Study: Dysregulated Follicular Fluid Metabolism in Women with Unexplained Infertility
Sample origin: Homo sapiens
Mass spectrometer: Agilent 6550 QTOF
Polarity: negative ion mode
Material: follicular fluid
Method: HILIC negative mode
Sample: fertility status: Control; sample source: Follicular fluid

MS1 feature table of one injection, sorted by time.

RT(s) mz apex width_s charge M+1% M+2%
700 142.992 1.5e3 98 - - -
702 258.998 1.3e3 14 - - -
702 208.985 1.1e3 25 - - -
702 266.988 1.0e3 13 - - -
706 187.000 1.7e3 18 - - -
707 308.996 1.8e3 65 - - -
707 129.018 1.8e3 50 - - -
707 341.002 1.4e3 104 - - -
707 228.991 1.2e3 61 - - -
707 128.997 1.2e3 27 - - -
708 192.988 3.7e3 109 - - -
708 150.022 1.3e3 26 - - -
709 564.329 2.9e3 40 1 33 -
709 274.994 1.0e3 40 - - -
710 226.994 1.6e3 61 - - -
710 132.992 1.1e3 47 - - -
711 247.030 2.2e3 29 - - -
711 171.832 2.2e3 203 - - -
711 236.990 1.6e3 58 - - -
711 232.986 1.5e3 33 - - -
711 276.989 1.3e3 12 - - -
712 130.991 2.0e3 97 - - -
712 214.996 1.2e3 24 - - -
713 276.991 1.6e3 83 - - -
713 249.037 1.3e3 75 - - -
717 268.984 1.2e3 21 - - -
717 266.992 1.1e3 17 - - -
717 206.990 1.0e3 10 - - -
719 265.146 5.8e3 90 - - -
720 167.835 1.4e3 135 - - -
720 286.995 1.1e3 16 - - -
721 230.987 1.6e3 18 - - -
721 212.995 1.2e3 56 - - -
721 202.994 1.1e3 39 - - -
722 480.308 2.9e3 37 - - -
722 169.833 1.9e3 133 - - -
723 541.332 2.5e3 38 1 23 -
723 154.992 1.5e3 94 - - -
724 268.992 1.3e3 22 - - -
724 261.087 1.1e3 24 - - -
725 198.999 1.3e3 23 - - -
728 220.985 1.3e3 9 - - -
728 214.993 1.3e3 13 - - -
728 315.012 1.0e3 15 - - -
730 540.329 8.6e3 38 - - -
730 321.020 1.0e3 13 - - -
730 177.017 1.0e3 14 - - -
731 204.989 3.5e3 71 - - -
731 530.301 1.2e3 36 - - -
731 326.027 1.1e3 12 - - -
734 147.029 2.5e3 26 - - -
734 254.986 1.6e3 38 - - -
734 244.991 1.3e3 25 - - -
734 222.998 1.1e3 16 - - -
736 232.982 1.5e3 9 - - -
737 248.997 1.5e3 23 - - -
740 198.997 1.5e3 21 - - -
740 351.002 1.2e3 22 - - -
741 319.000 1.3e3 67 - - -
743 187.005 1.0e4 57 1 11 -
743 232.985 1.7e3 17 - - -
743 276.994 1.4e3 32 - - -
746 242.986 2.8e3 65 - - -
746 350.040 2.5e3 26 1 27 -
746 224.995 1.7e3 88 - - -
746 351.007 1.4e3 35 - - -
747 162.999 2.1e3 164 - - -
747 274.994 1.5e3 59 - - -
747 339.007 1.2e3 54 - - -
747 266.993 1.2e3 13 - - -
748 448.008 1.4e4 24 1 19 12
748 523.296 2.9e3 27 1 29 39
748 566.345 1.6e3 32 - - -
748 166.993 1.3e3 105 - - -
749 178.993 1.5e3 82 - - -
749 254.991 1.4e3 46 - - -
749 317.002 1.3e3 42 - - -
749 215.055 1.2e3 46 - - -
751 368.051 2.0e3 23 - - -
751 264.990 1.7e3 16 - - -
751 226.992 1.4e3 25 - - -
751 107.049 1.4e3 46 - - -
751 369.001 1.3e3 34 - - -
751 298.994 1.3e3 80 - - -
751 265.009 1.1e3 23 - - -
752 383.151 1.5e3 24 - - -
752 229.996 1.5e3 25 - - -
752 248.997 1.3e3 17 - - -
752 300.999 1.3e3 45 - - -
752 335.003 1.2e3 17 - - -
752 259.000 1.1e3 15 - - -
752 234.991 1.1e3 54 - - -
752 345.003 1.1e3 11 - - -
755 290.998 1.4e3 14 - - -
755 286.997 1.2e3 17 - - -
755 252.990 1.1e3 10 - - -
757 339.001 1.2e3 26 - - -
757 306.999 1.2e3 64 - - -
757 333.006 1.2e3 12 - - -
757 239.089 1.2e3 28 - - -
758 216.990 2.1e3 109 - - -
758 215.052 1.5e3 13 - - -
758 291.001 1.4e3 14 - - -
758 233.003 1.3e3 21 - - -
758 244.985 1.2e3 51 - - -
759 199.000 1.8e3 14 - - -
759 194.988 1.5e3 25 - - -
759 282.993 1.5e3 42 - - -
759 569.245 1.5e3 37 1 32 -
759 250.996 1.4e3 27 - - -
760 188.985 1.5e4 69 - - -
760 128.997 2.9e3 60 - - -
760 264.994 1.7e3 30 - - -
760 336.995 1.3e3 58 - - -
760 351.001 1.2e3 17 - - -
760 296.997 1.2e3 24 - - -
761 214.995 2.0e3 41 - - -
761 242.989 2.0e3 15 - - -
761 282.998 1.4e3 28 - - -
761 567.247 1.2e3 39 - - -
761 331.001 1.2e3 43 - - -
763 116.995 2.6e3 124 - - -
763 118.029 1.1e3 52 - - -
763 272.994 1.0e3 16 - - -
764 152.995 2.3e3 66 - - -
764 238.993 1.2e3 15 - - -
764 263.000 1.1e3 11 - - -
764 151.001 1.1e3 44 - - -
768 261.087 1.7e3 31 - - -
768 240.992 1.4e3 30 - - -
769 368.998 1.3e3 25 - - -
769 252.992 1.2e3 66 - - -
769 258.995 1.2e3 11 - - -
769 200.997 1.1e3 60 - - -
770 284.998 1.4e3 87 - - -
770 236.993 1.3e3 12 - - -
770 278.993 1.1e3 22 - - -
770 177.018 1.1e3 69 - - -
770 315.003 1.1e3 39 - - -
770 324.995 1.1e3 57 - - -
771 367.158 2.7e3 40 1 29 -
771 132.991 1.6e3 43 - - -
771 164.997 1.2e3 106 - - -
771 224.998 1.1e3 25 - - -
772 208.983 1.6e3 6 - - -
772 140.995 1.5e3 76 - - -
772 261.084 1.4e3 11 - - -
772 228.996 1.0e3 19 - - -
772 302.988 1.0e3 26 - - -
774 178.814 2.1e3 52 - - -
774 202.994 1.3e3 62 - - -
774 180.812 1.1e3 13 - - -
774 307.000 1.1e3 33 - - -
776 212.784 2.5e3 40 - - -
776 182.989 2.0e3 33 - - -
776 189.989 1.5e3 56 - - -
776 236.995 1.1e3 10 - - -
779 336.995 1.2e3 27 - - -
779 120.990 1.2e3 38 - - -
780 158.987 2.4e3 11 - - -
781 208.985 1.2e3 26 - - -
781 184.875 1.2e3 106 - - -
782 190.991 2.0e3 80 - - -
782 262.727 1.9e3 28 - - -
782 248.974 1.8e3 51 - - -
782 178.994 1.6e3 43 - - -
782 276.992 1.2e3 16 - - -
783 214.782 5.1e3 45 - - -
783 218.777 2.7e3 46 - - -
783 223.838 1.4e3 141 - - -
783 220.772 1.1e3 21 - - -
784 216.779 4.9e3 46 - - -
784 259.815 2.3e3 184 - - -
784 206.987 1.0e3 18 - - -
785 260.729 2.9e3 29 - - -
785 258.731 2.5e3 26 - - -
785 220.984 2.1e3 85 - - -
785 241.757 1.5e3 27 - - -
785 180.815 1.2e3 7 - - -
785 256.734 1.2e3 24 - - -
787 175.041 4.3e3 140 - - -
787 153.867 4.0e3 107 - - -
787 178.990 1.3e3 20 - - -
787 234.996 1.2e3 16 - - -
789 170.986 6.0e3 25 - - -
789 155.864 2.8e3 130 - - -
789 158.985 1.9e3 12 - - -
789 125.022 1.8e3 90 - - -
789 129.019 1.3e3 20 - - -
789 254.988 1.1e3 18 - - -
790 417.071 8.5e3 60 1 24 -
790 109.028 4.5e3 73 - - -
790 373.080 3.1e3 70 1 30 -
790 345.087 2.1e3 53 1 32 -
790 321.169 1.8e3 15 - - -
790 447.058 1.5e3 22 - - -
790 264.993 1.5e3 10 - - -
790 242.988 1.2e3 31 - - -
790 228.991 1.1e3 19 - - -
790 268.994 1.1e3 12 - - -
